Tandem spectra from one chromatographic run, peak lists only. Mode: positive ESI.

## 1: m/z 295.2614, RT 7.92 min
293.2416 / 38,
293.2073 / 25,
293.1755 / 47,
255.2312 / 27,
237.2215 / 69,
206.0890 / 21,
198.1186 / 21,
160.1321 / 100,
153.1255 / 24,
109.0979 / 20

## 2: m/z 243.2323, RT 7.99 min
243.2310 / 100,
223.2067 / 6,
187.1665 / 17,
167.1387 / 6,
139.1083 / 8,
135.1203 / 6,
111.1179 / 7,
111.0785 / 7,
107.0840 / 8,
103.0733 / 6

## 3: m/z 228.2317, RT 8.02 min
228.2302 / 100,
210.2244 / 9,
189.9463 / 7,
158.1072 / 7,
145.9256 / 6,
141.1518 / 6,
111.1156 / 8,
110.1108 / 6,
97.0988 / 8,
95.0853 / 7

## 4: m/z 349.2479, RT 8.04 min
349.2445 / 100,
347.2598 / 10,
346.2406 / 7,
306.2404 / 7,
221.1111 / 7,
155.0263 / 7,
151.0964 / 8,
149.0944 / 6,
138.0592 / 8,
137.0647 / 9

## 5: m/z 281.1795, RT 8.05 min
279.1914 / 8,
264.1142 / 7,
261.2450 / 8,
247.2447 / 12,
243.2298 / 100,
225.2211 / 19,
205.1957 / 7,
162.9637 / 7,
109.1000 / 8,
95.1143 / 8

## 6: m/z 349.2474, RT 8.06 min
349.2436 / 100,
342.2412 / 4,
333.2665 / 8,
331.2950 / 5,
327.1560 / 4,
288.2003 / 4,
287.1961 / 4,
247.1049 / 4,
186.9840 / 4,
178.1636 / 5

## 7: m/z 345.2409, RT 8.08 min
345.2372 / 100,
327.2050 / 10,
308.6658 / 10,
307.2722 / 8,
299.1892 / 8,
265.2053 / 9,
195.1352 / 8,
179.0388 / 10,
129.0553 / 8,
123.1198 / 8

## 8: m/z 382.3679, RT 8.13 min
382.3660 / 100,
380.1685 / 8,
309.2010 / 8,
294.0583 / 9,
284.6903 / 8,
237.0167 / 9,
213.1225 / 11,
158.9639 / 8,
130.0861 / 10,
123.0778 / 8

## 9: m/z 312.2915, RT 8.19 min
312.2874 / 100,
297.2752 / 12,
295.2446 / 9,
265.2520 / 24,
262.1968 / 9,
251.9283 / 9,
247.2384 / 14,
246.2240 / 15,
223.2373 / 8,
161.1373 / 8

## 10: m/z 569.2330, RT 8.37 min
569.2262 / 100,
567.3550 / 9,
446.2029 / 11,
430.9190 / 10,
428.9298 / 9,
260.0992 / 9,
247.0956 / 8,
226.9466 / 16,
215.1760 / 9,
161.0208 / 9

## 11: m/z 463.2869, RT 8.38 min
463.2896 / 100,
460.2655 / 88,
393.1996 / 62,
389.2095 / 72,
378.7148 / 65,
330.2634 / 65,
325.0575 / 63,
315.1829 / 65,
248.0915 / 75,
141.1303 / 98

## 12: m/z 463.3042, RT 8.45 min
463.3070 / 100,
461.2086 / 56,
417.2583 / 47,
376.2592 / 56,
289.1845 / 56,
279.1098 / 52,
269.8574 / 46,
235.0506 / 47,
127.0351 / 60,
99.0401 / 53

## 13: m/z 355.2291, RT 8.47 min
355.2275 / 100,
353.2674 / 4,
329.8730 / 3,
315.2997 / 3,
313.2884 / 5,
313.2039 / 3,
281.1886 / 3,
236.2147 / 3,
129.9863 / 4,
124.0380 / 3

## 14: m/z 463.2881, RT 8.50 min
453.7141 / 100,
445.3041 / 77,
394.2009 / 84,
356.9027 / 77,
302.8438 / 82,
293.1925 / 82,
242.2842 / 93,
227.0431 / 77,
190.9240 / 93,
190.1217 / 84

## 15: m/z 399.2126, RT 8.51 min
399.2094 / 100,
397.2939 / 5,
397.2332 / 6,
396.3800 / 9,
382.3651 / 5,
317.2147 / 5,
308.1592 / 5,
245.1056 / 5,
226.2100 / 5,
185.1311 / 5

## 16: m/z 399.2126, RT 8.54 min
399.2107 / 100,
396.2467 / 3,
358.0431 / 4,
314.2089 / 5,
292.1575 / 3,
283.2640 / 4,
197.0279 / 3,
166.0246 / 3,
159.1173 / 3,
129.0691 / 3

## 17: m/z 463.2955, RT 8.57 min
463.2894 / 100,
444.1881 / 43,
424.8884 / 38,
418.2803 / 38,
335.1799 / 37,
308.8624 / 38,
268.0659 / 44,
242.2767 / 37,
147.1134 / 45,
113.0098 / 45

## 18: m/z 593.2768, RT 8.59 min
593.2735 / 100,
535.2589 / 10,
534.2582 / 30,
533.2509 / 26,
525.2952 / 11,
505.2541 / 9,
489.2740 / 10,
478.2408 / 8,
461.2282 / 9,
447.2155 / 8

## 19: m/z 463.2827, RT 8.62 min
463.2831 / 100,
460.3829 / 42,
389.2842 / 41,
368.1992 / 47,
339.1700 / 46,
322.2038 / 44,
262.9252 / 37,
242.2835 / 38,
134.1006 / 38,
119.9252 / 53

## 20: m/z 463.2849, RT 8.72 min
461.3315 / 100,
461.1318 / 58,
389.7098 / 56,
379.1268 / 56,
342.1100 / 64,
313.2013 / 68,
288.9182 / 56,
269.9073 / 56,
267.0440 / 58,
163.0736 / 64

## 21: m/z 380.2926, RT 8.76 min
380.2910 / 100,
313.2069 / 27,
305.2105 / 13,
301.2057 / 21,
295.1931 / 11,
293.1277 / 7,
279.2209 / 7,
159.1172 / 8,
157.1051 / 9,
95.0445 / 7

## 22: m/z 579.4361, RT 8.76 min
579.4309 / 74,
577.3478 / 14,
576.3546 / 14,
549.0964 / 13,
347.1230 / 11,
334.0898 / 24,
314.2476 / 12,
302.2033 / 23,
301.2091 / 100,
155.9820 / 11

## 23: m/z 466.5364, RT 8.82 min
466.5330 / 100,
464.7904 / 3,
464.3102 / 3,
463.7839 / 4,
463.2838 / 7,
418.2963 / 3,
338.1633 / 3,
330.9118 / 3,
242.2809 / 6,
167.9846 / 3

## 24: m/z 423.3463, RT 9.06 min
423.3445 / 100,
364.8125 / 9,
349.2871 / 15,
297.1430 / 8,
226.9533 / 8,
215.1881 / 10,
185.1220 / 8,
123.1156 / 9,
121.1119 / 11,
93.0718 / 11

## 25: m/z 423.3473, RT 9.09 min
423.3441 / 100,
421.3277 / 9,
421.2228 / 8,
386.2200 / 6,
372.7280 / 6,
327.6829 / 6,
325.8121 / 5,
235.2036 / 5,
226.9503 / 5,
220.9250 / 5

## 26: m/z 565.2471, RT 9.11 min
565.2428 / 100,
538.2552 / 7,
522.2523 / 9,
504.2449 / 12,
503.2400 / 24,
493.2524 / 7,
430.9110 / 8,
405.2041 / 11,
362.9294 / 8,
226.9517 / 8

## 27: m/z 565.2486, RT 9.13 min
562.3962 / 53,
537.2421 / 44,
522.2450 / 50,
521.2511 / 100,
505.2303 / 47,
504.2458 / 60,
503.2370 / 85,
477.2586 / 61,
430.9085 / 48,
119.1050 / 46

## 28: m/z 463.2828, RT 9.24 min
461.7713 / 78,
459.4006 / 73,
362.3193 / 75,
333.1787 / 78,
257.1870 / 100,
255.0465 / 89,
242.2943 / 76,
240.2518 / 84,
233.1874 / 75,
231.1373 / 75

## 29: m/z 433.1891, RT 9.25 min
433.1851 / 100,
418.6660 / 9,
355.2010 / 9,
307.2204 / 15,
255.0967 / 9,
226.9490 / 41,
223.1340 / 8,
209.1259 / 9,
158.9578 / 14,
107.0515 / 9

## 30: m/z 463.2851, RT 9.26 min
460.2787 / 75,
429.0864 / 62,
425.1663 / 56,
385.2302 / 63,
379.1641 / 59,
342.2891 / 100,
295.2371 / 66,
274.0454 / 72,
242.2793 / 57,
156.0738 / 53

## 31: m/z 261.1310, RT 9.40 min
261.1298 / 100,
259.2794 / 8,
259.1853 / 6,
259.1175 / 9,
259.0699 / 6,
226.1501 / 8,
206.0262 / 5,
201.0006 / 6,
199.9861 / 8,
181.8327 / 6

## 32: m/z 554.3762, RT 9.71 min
554.3723 / 100,
552.3592 / 74,
551.3466 / 92,
535.7092 / 27,
519.7797 / 23,
515.4868 / 22,
404.9022 / 24,
400.9151 / 22,
352.8920 / 26,
185.0730 / 24

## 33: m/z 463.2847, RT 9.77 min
447.4830 / 61,
419.3557 / 85,
393.2067 / 63,
330.2570 / 61,
326.9485 / 62,
256.9668 / 61,
242.2754 / 100,
240.0236 / 65,
186.0820 / 68,
131.9866 / 63

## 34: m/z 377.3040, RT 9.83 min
377.3030 / 100,
375.7277 / 7,
375.2448 / 11,
341.6828 / 7,
307.1160 / 8,
283.1953 / 7,
277.0096 / 9,
227.2054 / 7,
175.9512 / 8,
95.0951 / 7

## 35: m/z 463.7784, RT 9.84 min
463.7844 / 79,
461.3524 / 84,
461.2859 / 100,
423.2941 / 84,
384.2202 / 74,
329.2364 / 76,
285.0103 / 84,
245.9463 / 87,
153.0579 / 85,
149.1361 / 69

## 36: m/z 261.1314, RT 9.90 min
261.1283 / 100,
259.2820 / 12,
259.1535 / 10,
259.0821 / 5,
247.1210 / 6,
236.0467 / 5,
82.0515 / 6

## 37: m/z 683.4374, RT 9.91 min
683.4291 / 100,
681.4146 / 19,
680.4786 / 10,
679.4674 / 10,
615.8234 / 10,
597.3094 / 10,
385.2308 / 15,
261.1856 / 11,
252.8735 / 11,
242.9275 / 10

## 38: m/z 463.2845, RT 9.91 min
425.3475 / 54,
393.2059 / 100,
379.8161 / 54,
374.8287 / 57,
373.1890 / 56,
305.1585 / 55,
214.2533 / 71,
209.1147 / 66,
158.9667 / 62,
129.9615 / 73

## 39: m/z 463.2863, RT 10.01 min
463.2843 / 100,
461.2823 / 30,
460.3420 / 23,
452.2840 / 25,
448.4182 / 21,
431.2672 / 20,
393.2042 / 22,
257.1200 / 20,
226.9431 / 32,
200.9474 / 22

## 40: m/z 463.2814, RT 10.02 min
463.2860 / 100,
460.3599 / 22,
451.5118 / 24,
395.1138 / 25,
393.3000 / 24,
393.2035 / 32,
351.1912 / 25,
199.1172 / 27,
158.9690 / 26,
120.0408 / 22

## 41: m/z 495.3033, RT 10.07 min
495.2974 / 100,
493.5638 / 7,
492.5486 / 11,
431.3167 / 6,
373.2239 / 7,
337.1212 / 7,
289.3510 / 6,
226.9484 / 35,
158.9601 / 10,
112.9907 / 7

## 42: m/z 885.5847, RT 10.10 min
883.5679 / 6,
497.3053 / 13,
496.3008 / 30,
495.2983 / 100,
430.9223 / 5,
414.2697 / 23,
413.2662 / 54,
411.4823 / 11,
301.1367 / 7,
238.9273 / 5

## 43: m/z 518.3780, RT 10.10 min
518.3758 / 17,
485.2905 / 28,
474.3180 / 23,
473.3145 / 45,
452.3806 / 19,
418.2538 / 23,
362.1953 / 51,
361.1898 / 100,
305.1271 / 40,
106.9490 / 14

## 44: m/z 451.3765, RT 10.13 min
451.3737 / 100,
449.2149 / 6,
413.2653 / 32,
410.2516 / 6,
407.1895 / 6,
373.1974 / 6,
337.1252 / 7,
334.8159 / 6,
283.1687 / 7,
183.1130 / 6

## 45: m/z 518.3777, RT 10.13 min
518.3759 / 23,
516.3428 / 25,
485.2955 / 18,
482.3240 / 18,
452.3772 / 27,
451.3755 / 100,
305.1303 / 17,
288.1540 / 19,
261.1379 / 21,
226.9896 / 17

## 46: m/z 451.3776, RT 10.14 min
451.3748 / 100,
448.2732 / 3,
437.3167 / 3,
413.2629 / 15,
405.0434 / 4,
401.3746 / 4,
315.1449 / 4,
265.0310 / 4,
185.0058 / 4,
177.0845 / 4

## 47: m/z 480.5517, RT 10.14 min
480.5490 / 100,
446.2882 / 5,
413.2595 / 4,
388.2923 / 4,
270.3291 / 5,
256.2878 / 5,
242.2954 / 6,
209.0373 / 4,
144.0779 / 5,
109.0317 / 5

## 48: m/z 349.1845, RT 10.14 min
349.1805 / 100,
347.1717 / 11,
347.1218 / 5,
333.2951 / 6,
332.3257 / 5,
162.1090 / 6

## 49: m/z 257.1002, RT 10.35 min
257.0977 / 100,
255.1482 / 7,
240.2672 / 7,
239.1517 / 6,
233.8930 / 7,
207.1741 / 7,
172.0722 / 6,
135.0383 / 6,
129.9888 / 6,
127.0892 / 10

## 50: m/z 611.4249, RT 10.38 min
611.4234 / 100,
609.4256 / 19,
608.6830 / 9,
567.7593 / 12,
545.3908 / 10,
473.3697 / 10,
338.3172 / 10,
242.9277 / 10,
219.0152 / 11,
200.9512 / 9

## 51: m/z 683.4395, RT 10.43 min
683.4348 / 100,
681.3647 / 11,
680.5337 / 10,
680.4402 / 11,
513.3488 / 10,
346.7850 / 10,
300.9666 / 12,
297.2833 / 10,
265.9555 / 9,
226.9506 / 13

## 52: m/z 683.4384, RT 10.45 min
683.4338 / 100,
681.4924 / 11,
681.4072 / 14,
680.4633 / 14,
613.3348 / 27,
443.1651 / 10,
329.7399 / 10,
242.9184 / 9,
226.9488 / 21,
174.9298 / 11

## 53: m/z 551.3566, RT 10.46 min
551.3536 / 100,
548.3370 / 9,
510.3243 / 12,
509.3189 / 29,
498.2368 / 9,
481.2521 / 16,
401.9447 / 9,
285.8608 / 10,
199.0980 / 9,
133.0818 / 9

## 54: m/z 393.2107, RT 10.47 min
393.2069 / 100,
391.2832 / 5,
391.1960 / 11,
391.1163 / 5,
367.1573 / 4,
256.9625 / 6,
226.9486 / 5,
163.0933 / 5,
120.9868 / 5,
100.9987 / 4

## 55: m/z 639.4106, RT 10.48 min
639.4097 / 100,
569.3178 / 12,
445.9548 / 9,
363.9255 / 8,
325.0288 / 10,
311.3045 / 10,
283.2515 / 11,
265.9634 / 10,
255.2176 / 8,
134.0154 / 9

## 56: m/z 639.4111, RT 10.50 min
639.4072 / 100,
637.4057 / 9,
603.3264 / 9,
569.3061 / 21,
472.0927 / 8,
362.9102 / 8,
339.1998 / 10,
285.2418 / 9,
226.9471 / 20,
158.9592 / 15

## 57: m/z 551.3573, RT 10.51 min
551.3495 / 100,
549.3333 / 12,
481.2549 / 20,
383.2021 / 9,
366.2621 / 10,
298.3475 / 9,
265.9614 / 9,
191.0890 / 11,
131.0802 / 9,
107.9680 / 9

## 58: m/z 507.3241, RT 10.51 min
507.3280 / 100,
505.3451 / 17,
505.3129 / 16,
465.4263 / 12,
441.2961 / 13,
306.8924 / 12,
301.2112 / 12,
275.1078 / 12,
238.9084 / 15,
226.9532 / 19

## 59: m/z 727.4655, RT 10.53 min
727.4578 / 100,
725.4180 / 13,
685.4332 / 11,
618.2965 / 10,
352.8914 / 10,
320.8650 / 9,
292.9205 / 9,
282.8874 / 9,
252.8771 / 12,
184.8872 / 11

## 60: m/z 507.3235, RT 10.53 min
507.3249 / 100,
477.2580 / 10,
448.2161 / 10,
441.2917 / 21,
437.2439 / 17,
333.2117 / 10,
305.0930 / 10,
226.9504 / 10,
158.9667 / 11,
95.0990 / 12

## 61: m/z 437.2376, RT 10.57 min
437.2353 / 100,
435.2185 / 8,
434.2991 / 7,
320.8604 / 14,
301.1776 / 8,
298.3417 / 7,
289.1758 / 7,
232.9814 / 8,
197.9684 / 8,
129.9869 / 9

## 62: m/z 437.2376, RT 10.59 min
437.2339 / 100,
435.3549 / 7,
435.2463 / 5,
434.2975 / 6,
388.8786 / 6,
356.1532 / 6,
351.1042 / 9,
320.8628 / 12,
279.2281 / 6,
165.1292 / 5

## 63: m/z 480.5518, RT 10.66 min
480.5491 / 100,
478.1684 / 3,
477.3192 / 5,
443.3028 / 4,
442.3534 / 4,
442.3008 / 13,
441.2952 / 56,
243.2850 / 3,
242.2843 / 5,
195.1359 / 3

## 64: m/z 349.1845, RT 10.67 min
349.1819 / 100,
347.2549 / 5,
347.1980 / 5,
347.1556 / 6,
309.1882 / 4,
273.3023 / 4,
251.8971 / 5,
235.1644 / 4,
197.9740 / 5

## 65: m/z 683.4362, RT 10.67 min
683.4346 / 100,
681.4158 / 10,
613.3363 / 16,
592.7957 / 8,
496.8835 / 9,
469.9383 / 8,
306.8966 / 9,
305.1557 / 8,
263.1230 / 8,
226.9528 / 8

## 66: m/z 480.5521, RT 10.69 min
480.5500 / 100,
478.7811 / 2,
477.1988 / 2,
442.2973 / 16,
441.2964 / 36,
412.2617 / 2,
408.1942 / 3,
326.9667 / 3,
254.1416 / 3,
226.9494 / 2

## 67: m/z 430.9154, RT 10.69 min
429.3159 / 10,
429.1776 / 6,
415.2550 / 8,
320.2499 / 5,
294.9426 / 5,
226.9503 / 100,
167.0343 / 5,
158.9627 / 17,
133.1049 / 6,
95.0855 / 6

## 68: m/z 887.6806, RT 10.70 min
469.3670 / 34,
466.5298 / 17,
443.3064 / 19,
442.2980 / 39,
441.2959 / 100,
430.9208 / 16,
362.9198 / 13,
226.9505 / 29,
209.0460 / 13,
158.9601 / 14

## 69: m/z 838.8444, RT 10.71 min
772.4880 / 15,
771.4821 / 11,
704.6263 / 14,
702.8580 / 12,
634.8806 / 14,
566.8853 / 25,
430.9139 / 14,
421.2383 / 12,
226.9504 / 100,
158.9628 / 13

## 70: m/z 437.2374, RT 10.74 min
437.2328 / 100,
435.2192 / 13,
434.1400 / 7,
357.2752 / 6,
322.3079 / 6,
320.8613 / 12,
300.9764 / 6,
214.2500 / 8,
185.9000 / 7,
184.8851 / 8

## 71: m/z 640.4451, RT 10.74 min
640.4381 / 100,
614.7177 / 9,
570.3154 / 12,
569.3221 / 9,
505.3432 / 11,
397.0316 / 9,
315.1304 / 9,
283.2610 / 14,
269.2010 / 9,
226.9568 / 12

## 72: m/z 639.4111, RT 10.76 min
639.4067 / 100,
602.6525 / 10,
569.3129 / 20,
445.0563 / 9,
430.9178 / 9,
334.9790 / 10,
272.6965 / 9,
240.0911 / 9,
214.1556 / 9,
158.9641 / 31

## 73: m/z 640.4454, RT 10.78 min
638.4739 / 87,
637.3707 / 75,
607.3718 / 78,
570.3081 / 100,
508.7356 / 74,
422.3356 / 84,
301.1730 / 93,
230.9282 / 74,
158.9641 / 80,
129.9886 / 75

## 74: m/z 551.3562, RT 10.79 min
551.3497 / 100,
549.5441 / 8,
520.8151 / 9,
465.2415 / 8,
413.2635 / 8,
359.8378 / 9,
346.2520 / 10,
298.3508 / 8,
229.1050 / 9,
226.2160 / 9

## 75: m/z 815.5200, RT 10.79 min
815.5130 / 100,
813.4819 / 10,
631.9349 / 10,
472.9204 / 11,
445.3124 / 11,
420.9338 / 10,
397.2534 / 10,
362.9207 / 13,
226.9466 / 40,
217.1074 / 11

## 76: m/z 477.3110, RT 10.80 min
477.3041 / 100,
475.3409 / 58,
420.2358 / 60,
367.3331 / 62,
345.1233 / 57,
301.1454 / 57,
256.3000 / 76,
253.1330 / 62,
157.1025 / 66,
149.0240 / 63

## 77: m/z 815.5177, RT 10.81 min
815.5083 / 100,
812.7200 / 14,
748.3694 / 8,
617.7756 / 8,
430.9209 / 8,
325.0649 / 8,
226.9469 / 30,
161.1143 / 8,
158.9632 / 20,
48.0517 / 9

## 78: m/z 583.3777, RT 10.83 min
583.3712 / 100,
581.3631 / 15,
580.3536 / 17,
447.9037 / 17,
430.9184 / 14,
401.9400 / 11,
363.9351 / 15,
251.1897 / 13,
226.9472 / 13,
132.1330 / 12

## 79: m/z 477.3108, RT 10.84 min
477.3087 / 40,
475.2809 / 62,
434.3561 / 35,
421.2994 / 35,
365.3211 / 100,
340.9877 / 40,
208.0341 / 35,
194.1970 / 35,
145.0974 / 39,
132.9877 / 40

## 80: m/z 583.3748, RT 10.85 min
583.3699 / 100,
581.6440 / 9,
581.3525 / 9,
580.6349 / 9,
580.3561 / 9,
551.3521 / 7,
251.1961 / 12,
243.9410 / 7,
226.9494 / 11,
109.1023 / 6

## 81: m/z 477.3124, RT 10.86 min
477.3070 / 100,
461.3138 / 45,
459.2804 / 50,
447.2472 / 46,
421.3033 / 66,
359.8723 / 43,
355.1306 / 43,
307.1822 / 50,
256.2992 / 64,
200.1047 / 44

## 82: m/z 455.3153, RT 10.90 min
455.3144 / 100,
453.5153 / 8,
453.2930 / 8,
453.2314 / 10,
441.3192 / 10,
433.8210 / 8,
389.1828 / 9,
386.2566 / 8,
300.3243 / 9,
249.9073 / 9

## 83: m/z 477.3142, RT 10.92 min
477.3115 / 100,
475.2900 / 25,
474.3574 / 37,
459.2938 / 62,
441.2565 / 34,
337.1467 / 25,
270.9805 / 28,
266.2961 / 25,
228.2805 / 26,
185.8865 / 28

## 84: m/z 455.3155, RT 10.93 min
455.3118 / 100,
453.8038 / 5,
453.3762 / 5,
429.1453 / 5,
414.2699 / 5,
413.1307 / 5,
333.0516 / 5,
329.1656 / 5,
289.0972 / 6,
184.8838 / 5

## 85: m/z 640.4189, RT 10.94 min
640.4095 / 100,
637.3914 / 12,
601.3251 / 11,
569.3140 / 14,
554.2863 / 10,
510.3583 / 10,
479.3036 / 10,
352.7940 / 10,
281.2526 / 10,
232.9899 / 10

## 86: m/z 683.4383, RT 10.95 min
683.4345 / 100,
681.4310 / 9,
680.4617 / 8,
613.3425 / 11,
481.1929 / 7,
226.9500 / 18,
158.9846 / 9,
158.9652 / 14,
122.9216 / 7,
122.0976 / 9

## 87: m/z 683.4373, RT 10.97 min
683.4321 / 100,
681.4147 / 6,
680.4796 / 5,
616.8749 / 5,
614.3441 / 5,
371.1472 / 5,
301.2949 / 5,
226.9476 / 10,
162.9948 / 5,
158.9609 / 5

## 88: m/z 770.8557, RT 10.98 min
767.5586 / 20,
751.9041 / 15,
705.6160 / 18,
634.8834 / 15,
566.8844 / 41,
498.9021 / 34,
430.9171 / 28,
362.9242 / 46,
226.9506 / 100,
158.9619 / 27

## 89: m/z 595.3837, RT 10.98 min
595.3805 / 100,
562.8718 / 9,
527.2895 / 13,
526.2957 / 13,
525.2881 / 9,
460.9230 / 10,
326.3051 / 10,
311.2935 / 13,
226.9498 / 22,
184.8912 / 11

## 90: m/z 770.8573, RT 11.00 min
704.6181 / 17,
704.5590 / 11,
635.8924 / 13,
566.8878 / 27,
498.9009 / 27,
430.9120 / 26,
362.9257 / 30,
294.9388 / 12,
226.9494 / 100,
158.9625 / 20

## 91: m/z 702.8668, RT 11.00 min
699.4368 / 17,
634.8685 / 17,
566.8857 / 31,
498.9032 / 30,
431.9198 / 14,
430.9152 / 77,
362.9296 / 20,
242.9250 / 16,
226.9503 / 100,
158.9617 / 44

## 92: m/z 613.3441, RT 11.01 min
613.3384 / 100,
611.4158 / 13,
611.3705 / 10,
566.0164 / 11,
447.1763 / 9,
380.8923 / 11,
283.3263 / 11,
282.3121 / 10,
142.1209 / 10,
135.0039 / 11

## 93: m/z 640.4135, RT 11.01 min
640.4059 / 100,
637.5641 / 21,
569.3174 / 15,
469.9082 / 14,
371.3735 / 14,
327.1578 / 17,
320.3036 / 16,
283.2628 / 23,
226.9502 / 17,
179.0661 / 15

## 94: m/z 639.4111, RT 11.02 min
639.4059 / 100,
637.4171 / 9,
636.4269 / 9,
570.3116 / 16,
473.3095 / 9,
361.1575 / 8,
316.0715 / 8,
303.1458 / 9,
283.2609 / 12,
226.9470 / 18

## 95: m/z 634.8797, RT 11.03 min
513.8177 / 14,
498.9015 / 25,
430.9142 / 100,
428.8694 / 10,
362.9247 / 38,
333.9533 / 13,
294.9364 / 26,
226.9502 / 88,
203.0777 / 10,
158.9618 / 68

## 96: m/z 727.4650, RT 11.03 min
727.4641 / 100,
724.4683 / 8,
685.4277 / 9,
601.0377 / 7,
592.8174 / 7,
521.8934 / 8,
412.7913 / 6,
226.9460 / 9,
200.9561 / 7,
156.9832 / 7

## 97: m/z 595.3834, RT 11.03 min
595.3815 / 100,
593.4169 / 11,
525.2902 / 24,
455.3318 / 10,
362.9229 / 16,
355.1797 / 9,
301.1703 / 10,
294.9356 / 11,
226.9487 / 16,
135.1194 / 12

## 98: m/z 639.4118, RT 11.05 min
639.4069 / 100,
569.3128 / 17,
430.8825 / 9,
401.9326 / 13,
368.8494 / 8,
340.3703 / 10,
301.2148 / 10,
273.1439 / 9,
269.9559 / 9,
107.0868 / 11

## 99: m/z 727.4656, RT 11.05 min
727.4600 / 100,
706.4924 / 7,
685.4364 / 12,
657.3714 / 11,
524.8159 / 7,
516.4144 / 8,
456.8365 / 10,
320.8607 / 12,
291.1277 / 8,
173.0814 / 8

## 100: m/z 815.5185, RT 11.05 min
815.5104 / 100,
813.6715 / 10,
466.9779 / 10,
455.3014 / 16,
430.9215 / 12,
352.8910 / 10,
265.9659 / 10,
226.9513 / 27,
193.0282 / 11,
158.9647 / 9

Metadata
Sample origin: Cyanobacteria
Mass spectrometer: maXis
Study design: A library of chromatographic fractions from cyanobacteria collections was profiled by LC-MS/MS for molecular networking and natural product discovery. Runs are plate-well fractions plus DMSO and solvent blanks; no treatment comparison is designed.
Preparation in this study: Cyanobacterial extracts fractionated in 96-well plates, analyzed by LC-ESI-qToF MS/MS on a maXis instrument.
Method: LC-ESI-qToF MS/MS, maXis
Title: Cyanobacteria
